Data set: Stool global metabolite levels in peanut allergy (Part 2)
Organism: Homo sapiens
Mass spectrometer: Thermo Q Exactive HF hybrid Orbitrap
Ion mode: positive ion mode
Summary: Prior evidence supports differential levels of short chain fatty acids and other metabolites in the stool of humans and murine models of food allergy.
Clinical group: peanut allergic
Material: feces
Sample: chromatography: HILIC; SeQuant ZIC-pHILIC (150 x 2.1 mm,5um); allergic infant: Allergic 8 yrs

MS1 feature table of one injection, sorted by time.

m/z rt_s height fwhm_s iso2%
216.124 542 6.1e5 20 -
242.101 542 4.8e5 34 -
265.153 542 4.1e5 20 -
135.102 542 3.5e5 14 -
501.221 542 3.1e5 15 -
160.134 542 2.9e5 17 -
197.093 542 2.4e5 23 -
323.656 542 2.3e5 15 -
227.103 542 2.1e5 26 -
282.135 542 2.0e5 15 -
199.097 542 1.5e5 18 -
351.178 542 1.4e5 11 -
202.119 542 1.3e5 14 -
302.136 542 1.2e5 21 -
214.092 542 1.2e5 11 -
181.086 542 1.2e5 14 -
224.129 544 7.3e5 24 -
334.184 544 5.0e5 13 -
216.122 544 4.8e5 15 -
118.133 544 3.5e5 9 -
118.041 544 3.1e5 16 -
172.108 544 2.5e5 13 -
72.070 544 1.3e5 17 -
265.156 545 4.3e5 19 -
315.190 545 3.2e5 14 -
315.193 545 3.2e5 17 -
118.391 545 2.3e5 19 -
118.101 545 2.3e5 14 -
84.081 545 2.3e5 19 -
117.783 545 2.3e5 14 -
216.160 545 2.2e5 8 -
144.102 545 2.1e5 11 -
117.806 545 1.8e5 16 -
401.173 545 1.7e5 19 -
96.081 545 1.4e5 10 -
155.082 547 7.3e5 9 -
256.117 547 4.6e5 19 -
173.093 547 3.9e5 35 -
241.117 547 3.5e5 17 -
118.040 547 3.4e5 13 -
183.077 547 2.3e5 11 -
240.144 547 1.2e5 10 -
237.119 547 1.2e5 10 -
186.076 549 7.3e5 9 -
299.170 549 6.9e5 17 -
117.782 549 4.8e5 13 -
118.392 549 4.4e5 14 -
334.188 549 4.1e5 18 -
77.092 549 3.6e5 14 -
224.054 549 3.4e5 19 -
241.119 549 2.9e5 20 -
247.111 549 2.5e5 19 -
363.140 549 2.5e5 16 -
243.133 549 2.4e5 17 -
480.218 549 2.0e5 11 -
357.200 549 1.7e5 13 -
89.108 549 1.7e5 13 -
216.160 549 1.5e5 6 -
340.178 549 1.4e5 17 -
425.175 549 1.2e5 9 -
256.119 550 6.5e5 16 -
162.055 550 3.7e5 22 -
334.148 550 2.1e5 14 -
139.018 550 2.0e5 10 -
146.082 550 2.0e5 13 -
339.193 550 1.9e5 11 -
123.097 550 1.8e5 14 -
118.368 550 1.6e5 14 -
341.136 550 1.6e5 11 -
100.076 550 1.4e5 9 -
214.107 550 1.2e5 22 -
200.092 552 6.1e5 11 -
159.113 552 5.9e5 16 -
224.056 552 4.8e5 17 -
327.193 552 4.5e5 30 -
301.174 552 4.5e5 19 -
301.177 552 4.2e5 18 -
219.105 552 4.1e5 14 -
189.087 552 4.0e5 11 -
176.092 552 3.2e5 16 -
343.185 552 3.1e5 13 -
150.059 552 2.9e5 10 -
341.134 552 2.8e5 11 -
237.117 552 2.8e5 16 -
171.113 552 2.6e5 22 -
343.188 552 2.6e5 16 -
202.145 552 2.5e5 16 -
194.102 552 2.3e5 16 -
175.072 552 2.3e5 13 -
339.190 552 2.1e5 19 -
316.138 552 1.9e5 17 -
254.138 552 1.8e5 19 -
246.038 552 1.7e5 13 -
300.143 552 1.6e5 11 -
288.100 552 1.6e5 15 -
288.102 552 1.5e5 9 -
275.125 552 1.4e5 13 -
292.138 552 1.4e5 38 -
164.074 552 1.4e5 13 -
152.071 552 1.2e5 14 -
191.111 552 1.2e5 17 -
247.130 553 3.4e5 18 -
198.080 553 3.3e5 8 -
324.193 553 3.3e5 17 -
246.135 553 2.8e5 11 -
359.190 553 2.5e5 7 -
324.190 553 2.4e5 11 -
290.178 553 2.3e5 10 -
275.122 553 2.2e5 17 -
213.099 553 2.2e5 22 -
240.124 553 2.1e5 8 -
141.066 553 2.0e5 25 -
292.140 553 1.8e5 16 -
144.102 553 1.7e5 7 -
115.051 553 1.6e5 8 -
202.143 553 1.5e5 21 -
300.173 553 1.2e5 6 -
214.091 553 1.2e5 16 -
204.122 555 4.2e5 16 -
224.113 555 3.3e5 19 -
210.113 555 3.0e5 26 -
254.140 555 2.5e5 8 -
224.114 555 2.5e5 8 -
88.076 555 2.3e5 6 -
252.124 555 1.7e5 11 -
281.113 555 1.4e5 26 -
327.190 557 6.1e5 33 -
239.140 557 4.3e5 22 -
216.099 557 3.3e5 13 -
188.093 557 2.9e5 14 -
240.122 557 2.6e5 16 -
241.129 557 1.7e5 5 -
236.150 557 1.7e5 6 -
334.151 557 1.6e5 8 -
281.148 557 1.6e5 11 -
262.127 558 4.4e5 22 -
210.112 558 3.4e5 27 -
247.128 558 3.3e5 19 -
133.584 558 3.0e5 16 -
236.148 558 2.5e5 14 -
270.144 558 2.2e5 10 -
199.071 558 2.0e5 15 -
257.113 558 1.8e5 6 -
131.082 558 1.7e5 16 -
287.130 560 6.0e5 13 -
157.098 560 5.3e5 16 -
116.025 560 5.2e5 15 -
116.055 560 5.1e5 13 -
225.094 560 5.0e5 10 -
239.138 560 3.8e5 21 -
116.086 560 3.7e5 11 -
228.031 560 2.9e5 15 -
116.096 560 2.4e5 8 -
270.132 560 2.1e5 10 -
337.176 560 1.9e5 11 -
225.122 560 1.4e5 16 -
116.057 561 6.1e5 16 -
116.056 561 5.2e5 13 -
297.143 561 3.9e5 17 -
182.093 561 2.0e5 10 -
75.076 561 1.2e5 19 -
115.775 563 4.1e5 11 -
262.129 563 3.8e5 29 -
280.153 563 3.5e5 11 -
313.174 565 5.1e5 17 -
115.798 565 4.8e5 16 -
259.166 565 4.2e5 13 -
116.345 565 3.7e5 14 -
220.117 565 3.3e5 5 -
297.146 565 3.0e5 25 -
218.113 565 2.9e5 21 -
115.682 565 2.6e5 16 -
228.033 565 2.6e5 13 -
116.462 565 2.5e5 13 -
107.864 565 2.3e5 8 -
354.284 565 1.8e5 9 -
77.931 565 1.8e5 11 -
288.109 565 1.2e5 13 -
107.868 565 1.2e5 21 -
232.117 566 7.2e5 19 -
121.081 566 6.4e5 13 -
116.368 566 6.0e5 19 -
232.136 566 5.7e5 11 -
251.138 566 4.6e5 17 -
355.196 566 4.5e5 26 -
251.140 566 4.1e5 17 -
128.107 566 2.5e5 17 -
270.135 566 1.2e5 16 -
116.026 568 7.3e5 21 -
232.119 568 7.0e5 28 -
115.775 568 5.5e5 13 -
259.164 568 5.4e5 14 -
313.177 568 5.2e5 29 -
236.185 568 4.6e5 45 -
243.146 568 4.1e5 16 -
237.147 568 3.4e5 16 -
285.155 568 2.4e5 11 -
188.103 568 2.4e5 13 -
163.133 568 2.3e5 14 -
216.134 568 2.2e5 8 -
